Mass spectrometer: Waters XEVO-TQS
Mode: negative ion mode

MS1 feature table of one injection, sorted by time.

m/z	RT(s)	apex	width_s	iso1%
281.237	312	1.6e6	18	-
137.000	312	1.5e6	26	-
128.229	312	1.0e6	45	-
252.941	312	9.4e5	13	-
283.926	312	8.9e5	11	-
282.774	315	3.3e6	58	-
450.045	315	3.0e6	108	-
114.784	315	2.7e6	21	-
478.467	315	2.5e6	26	-
477.891	315	2.0e6	82	-
477.827	315	2.0e6	108	-
478.403	315	1.8e6	26	-
179.767	315	1.6e6	16	-
256.398	315	1.6e6	13	-
255.630	315	1.5e6	18	-
283.670	315	1.5e6	34	-
451.262	315	1.3e6	58	-
398.899	315	9.7e5	11	-
255.822	315	9.0e5	37	-
172.980	317	1.9e6	21	-
256.078	317	1.4e6	18	-
128.165	317	1.3e6	32	-
136.680	317	1.2e6	37	-
135.655	317	1.2e6	34	-
125.988	317	8.9e5	18	-
255.566	320	2.7e6	24	-
118.625	320	2.6e6	13	-
200.637	320	1.7e6	34	-
340.901	320	1.5e6	32	-
137.192	320	1.5e6	13	-
88.790	320	1.2e6	32	-
127.973	320	1.1e6	26	-
123.619	320	1.0e6	13	-
168.755	320	1.0e6	18	-
255.118	323	5.0e6	90	-
283.222	323	4.3e6	26	-
151.213	323	3.5e6	18	-
150.701	323	2.2e6	47	-
216.386	323	2.1e6	71	-
450.942	323	1.8e6	47	-
95.192	323	1.5e6	42	-
341.029	323	1.4e6	13	-
136.104	323	1.2e6	18	-
233.031	323	1.1e6	13	-
92.823	323	1.0e6	24	-
151.085	325	4.5e6	34	-
147.179	325	3.5e6	18	-
146.859	325	2.9e6	21	-
146.923	325	2.9e6	13	-
449.661	325	1.7e6	61	-
201.214	325	1.6e6	74	-
88.982	325	1.4e6	50	-
256.462	325	1.4e6	24	-
256.206	325	1.4e6	84	-
194.748	325	1.2e6	21	-
632.412	325	8.9e5	13	-
450.109	328	3.6e6	32	-
449.917	328	3.1e6	111	-
114.720	328	2.4e6	47	-
123.875	328	2.2e6	40	-
147.051	328	1.7e6	18	-
116.576	328	1.6e6	32	-
123.811	328	1.6e6	69	-
88.854	328	1.2e6	34	-
283.798	328	1.1e6	16	-
479.427	328	1.1e6	24	-
498.759	328	1.1e6	47	-
283.286	331	3.4e6	98	-
450.302	331	3.0e6	74	-
478.531	331	2.1e6	50	-
115.232	331	2.0e6	13	-
450.878	331	1.9e6	29	-
200.701	331	1.8e6	61	-
136.040	331	1.6e6	18	-
157.039	331	1.4e6	40	-
92.888	331	1.3e6	18	-
154.542	331	1.1e6	29	-
93.144	331	1.0e6	29	-
154.734	331	9.8e5	18	-
61.643	333	6.5e6	121	-
120.802	333	6.3e6	66	-
164.401	333	4.1e6	8	-
282.902	333	3.8e6	47	-
450.173	333	3.3e6	16	-
166.066	333	1.9e6	61	-
179.703	333	1.6e6	24	-
451.006	333	1.4e6	11	-
159.088	333	1.4e6	21	-
573.843	333	1.4e6	26	-
479.107	333	1.3e6	18	-
61.515	336	4.2e6	50	-
115.168	336	3.0e6	29	-
449.853	336	2.6e6	71	-
172.532	336	2.0e6	21	-
173.172	336	1.6e6	40	-
123.939	336	1.5e6	24	-
479.235	336	1.5e6	16	-
179.575	336	1.5e6	21	-
179.767	336	1.2e6	21	-
180.087	336	1.1e6	40	-
187.257	336	1.1e6	18	-
341.285	336	1.1e6	16	-
61.835	338	6.4e6	119	-
255.054	338	6.3e6	61	-
283.158	338	4.9e6	69	-
120.610	338	4.0e6	53	-
450.558	338	3.6e6	11	-
121.378	338	2.7e6	40	-
121.442	338	1.7e6	42	-
179.511	338	1.7e6	66	-
125.796	338	1.1e6	24	-
187.065	338	8.4e5	13	-
120.994	341	6.3e6	47	-
283.414	341	4.0e6	61	-
120.546	341	3.5e6	42	-
165.426	341	3.4e6	32	-
119.201	341	3.0e6	21	-
283.478	341	2.8e6	100	-
166.002	341	2.7e6	29	-
283.542	341	1.9e6	82	-
201.278	341	1.8e6	50	-
175.093	341	1.1e6	32	-
187.385	341	9.0e5	18	-
175.157	341	8.9e5	34	-
194.491	341	8.4e5	32	-
120.738	344	5.1e6	53	-
478.019	344	2.8e6	29	-
478.275	344	2.7e6	58	-
217.411	344	2.3e6	55	-
165.874	344	1.8e6	40	-
253.133	344	1.6e6	66	-
255.758	344	1.5e6	53	-
265.169	344	1.4e6	58	-
283.862	344	1.3e6	26	-
122.146	344	1.1e6	13	-
269.074	344	9.7e5	29	-
128.101	344	9.0e5	21	-
255.438	346	4.3e6	63	-
121.314	346	3.8e6	50	-
150.765	346	2.7e6	87	-
186.873	346	2.6e6	16	-
165.746	346	1.8e6	42	-
187.001	346	1.7e6	26	-
196.924	346	1.5e6	32	-
253.390	346	1.3e6	37	-
217.475	346	1.3e6	55	-
284.182	346	1.3e6	24	-
265.233	346	1.2e6	16	-
158.832	346	1.1e6	29	-
253.197	349	1.9e6	26	-
165.810	349	1.6e6	58	-
127.909	349	1.5e6	76	-
172.468	349	1.4e6	21	-
187.193	349	1.1e6	13	-
156.719	349	8.0e5	21	-
165.362	352	5.6e6	45	-
451.070	352	2.4e6	26	-
95.256	352	1.4e6	45	-
284.054	352	1.4e6	37	-
120.418	352	1.3e6	26	-
89.174	352	1.2e6	26	-
283.350	354	3.4e6	105	-
200.765	354	1.9e6	18	-
116.512	354	1.7e6	61	-
451.198	354	1.6e6	71	-
284.118	354	1.4e6	21	-
255.950	354	1.3e6	69	-
264.977	354	1.3e6	26	-
284.246	354	1.2e6	47	-
498.567	354	1.2e6	34	-
252.941	354	1.1e6	32	-
266.961	354	1.1e6	16	-
450.814	354	1.1e6	11	-
478.211	357	3.2e6	71	-
232.967	357	2.8e6	11	-
232.647	357	2.5e6	13	-
175.029	357	1.8e6	34	-
233.160	357	1.8e6	45	-
451.134	357	1.8e6	61	-
165.682	357	1.5e6	79	-
265.361	357	1.3e6	26	-
283.926	357	9.0e5	29	-
59.722	357	6.9e5	16	-
62.027	360	6.5e6	121	-
211.329	360	3.7e6	11	-
450.686	360	2.5e6	37	-
117.025	360	2.2e6	26	-
166.194	360	2.2e6	42	-
117.217	360	2.1e6	13	-
136.808	360	2.0e6	16	-
137.000	360	1.9e6	37	-
165.938	360	1.9e6	29	-
232.711	360	1.5e6	24	-
233.031	360	1.5e6	26	-
170.932	360	8.8e5	18	-
60.171	360	8.5e5	24	-
121.058	362	6.6e6	45	-
61.771	362	6.4e6	119	-
121.122	362	5.9e6	53	-
120.674	362	4.8e6	53	-
254.734	362	4.8e6	98	-
450.366	362	3.7e6	34	-
61.451	362	2.8e6	82	-
479.299	362	1.7e6	37	-
253.005	362	1.6e6	42	-
154.990	362	1.5e6	45	-
196.988	362	1.4e6	26	-
178.422	362	1.4e6	37	-
256.014	362	1.3e6	29	-
282.582	362	1.2e6	24	-
165.490	362	1.2e6	53	-
398.643	362	1.0e6	26	-
118.689	362	9.8e5	21	-
61.707	365	5.8e6	119	-
146.731	365	2.4e6	37	-
166.130	365	2.4e6	37	-
233.288	365	1.9e6	11	-
146.539	365	1.8e6	40	-
233.096	365	1.6e6	24	-
252.877	365	1.6e6	50	-
340.709	365	1.2e6	66	-
265.105	365	1.2e6	58	-
340.773	365	1.2e6	29	-
196.668	365	9.9e5	32	-
128.101	365	9.3e5	16	-
157.167	365	6.2e5	18	-
115.040	367	2.5e6	21	-
136.872	367	2.4e6	21	-
450.494	370	4.1e6	26	-
137.128	370	1.5e6	50	-
127.845	370	1.4e6	42	-
136.104	370	1.4e6	18	-
208.960	370	1.0e6	18	-
232.519	370	9.5e5	16	-
268.818	370	8.4e5	21	-
478.083	373	2.9e6	55	-
253.261	373	1.7e6	90	-
195.004	373	1.7e6	32	-
62.347	373	1.6e6	32	-
147.308	373	1.4e6	29	-
174.645	375	1.4e6	21	-
175.285	375	1.1e6	18	-
116.448	375	1.0e6	45	-
256.462	375	1.0e6	26	-
398.899	375	9.8e5	29	-
118.497	375	9.4e5	13	-
253.197	375	7.8e5	18	-
478.979	378	1.4e6	55	-
119.265	378	1.2e6	21	-
60.043	378	1.0e6	13	-
399.155	378	9.9e5	24	-
255.886	378	9.5e5	21	-
88.982	378	7.9e5	16	-
61.579	381	4.8e6	87	-
197.116	381	3.4e6	16	-
450.622	381	2.6e6	13	-
118.753	381	1.8e6	26	-
114.400	381	1.5e6	21	-
200.894	381	1.4e6	82	-
478.787	381	8.4e5	21	-
146.795	383	2.6e6	34	-
147.051	383	2.5e6	29	-
174.901	383	1.7e6	24	-
450.750	383	1.6e6	45	-
127.973	383	1.3e6	76	-
137.256	383	1.2e6	24	-
156.975	383	1.1e6	24	-
399.219	383	1.0e6	18	-
174.965	386	1.6e6	29	-
174.773	386	1.4e6	55	-
96.601	386	1.3e6	21	-
281.173	386	1.0e6	21	-
118.561	386	7.9e5	18	-
201.022	389	1.9e6	100	-
264.785	389	1.7e6	21	-
450.814	389	1.6e6	29	-
253.326	389	1.4e6	32	-
451.582	389	8.6e5	26	-
283.030	391	3.8e6	113	-
283.094	391	3.8e6	61	-
450.237	391	2.8e6	53	-
114.976	391	2.8e6	29	-
194.876	391	2.1e6	16	-
194.940	391	1.6e6	42	-
179.959	391	1.5e6	40	-
256.270	391	1.5e6	21	-
197.244	391	1.4e6	26	-
194.555	391	1.3e6	29	-
76.817	391	1.3e6	32	-
200.765	391	1.2e6	42	-
194.619	391	1.0e6	50	-
140.457	391	9.4e5	37	-
154.478	391	8.3e5	18	-
60.235	394	6.8e5	26	-
154.606	396	2.5e6	32	-
283.606	396	2.0e6	29	-
265.297	396	1.6e6	18	-
172.660	399	3.7e6	13	-
478.659	399	1.5e6	26	-
479.299	399	1.2e6	16	-
93.080	399	1.1e6	37	-
172.404	399	1.1e6	37	-
282.838	402	3.7e6	34	-
196.668	402	1.9e6	16	-
155.054	402	1.8e6	26	-
284.246	402	1.8e6	16	-
147.179	402	1.7e6	18	-
118.689	402	1.6e6	29	-
256.078	402	1.3e6	53	-
256.398	402	1.3e6	26	-
451.070	402	1.3e6	42	-
256.142	402	1.2e6	29	-
96.985	402	1.2e6	11	-
196.796	402	1.1e6	21	-
76.561	402	1.0e6	24	-
217.475	402	9.0e5	32	-
62.219	404	5.9e6	108	-
195.132	404	1.6e6	32	-
197.180	404	1.6e6	24	-
255.950	404	1.4e6	45	-
173.300	404	1.2e6	24	-
195.004	404	1.1e6	26	-
178.422	404	1.1e6	42	-
216.386	404	1.0e6	16	-
241.098	404	8.3e5	34	-
118.497	407	1.7e6	24	-
135.719	407	1.6e6	18	-
216.322	407	1.5e6	21	-
175.029	407	8.1e5	18	-
216.514	410	5.6e6	11	-
195.196	410	1.2e6	18	-
118.625	410	1.2e6	34	-
128.229	410	1.1e6	21	-
150.509	410	9.9e5	18	-
166.002	412	1.2e6	16	-
165.490	412	1.1e6	37	-
135.975	412	9.1e5	37	-
449.789	415	2.8e6	53	-
119.265	415	2.1e6	37	-
137.064	415	1.6e6	92	-
179.511	415	1.5e6	18	-
137.192	415	1.3e6	53	-
213.698	417	6.1e6	8	-
213.826	417	5.4e6	8	-
213.634	417	5.0e6	8	-
213.890	417	5.0e6	11	-
213.762	417	4.8e6	18	-
213.570	417	4.4e6	8	-
214.018	417	4.3e6	16	-
214.402	417	2.5e6	21	-
136.808	417	1.8e6	16	-
179.447	417	1.5e6	21	-
175.157	417	1.5e6	24	-
135.847	417	1.4e6	26	-
265.169	417	1.1e6	45	-
62.283	420	4.7e6	16	-
114.592	420	3.6e6	21	-
128.101	420	2.3e6	13	-
252.749	420	1.4e6	55	-
255.886	420	1.4e6	26	-
451.006	420	1.3e6	50	-
179.959	420	1.2e6	18	-
232.903	420	1.1e6	24	-
154.990	420	1.1e6	21	-
256.334	423	1.7e6	29	-
154.734	423	1.7e6	66	-
201.022	423	1.4e6	34	-
451.198	423	1.1e6	32	-
232.647	423	1.0e6	24	-
73.168	425	6.2e6	8	-
73.040	425	5.1e6	13	-
72.784	425	4.9e6	11	-
72.592	425	4.4e6	21	-
215.042	425	1.1e6	37	-
136.552	425	1.0e6	42	-
208.960	425	1.0e6	21	-
116.384	428	2.7e6	13	-
98.906	428	2.5e6	16	-
99.162	428	2.0e6	24	-
98.842	428	1.7e6	11	-
498.567	428	1.4e6	45	-
253.197	428	1.3e6	16	-
136.040	428	1.2e6	47	-
232.583	431	2.8e6	16	-
94.424	431	1.6e6	21	-
137.128	431	1.6e6	34	-
498.951	431	1.4e6	24	-
264.977	431	1.3e6	26	-
158.960	431	1.0e6	45	-
283.862	431	7.8e5	21	-
114.464	433	1.8e6	21	-
151.277	433	1.1e6	16	-
283.734	433	8.3e5	24	-
451.134	436	2.6e6	11	-
200.701	436	1.9e6	26	-
146.923	436	1.8e6	40	-
211.265	436	1.4e6	29	-
174.965	436	1.2e6	16	-
154.542	436	1.1e6	50	-
252.941	436	1.1e6	32	-
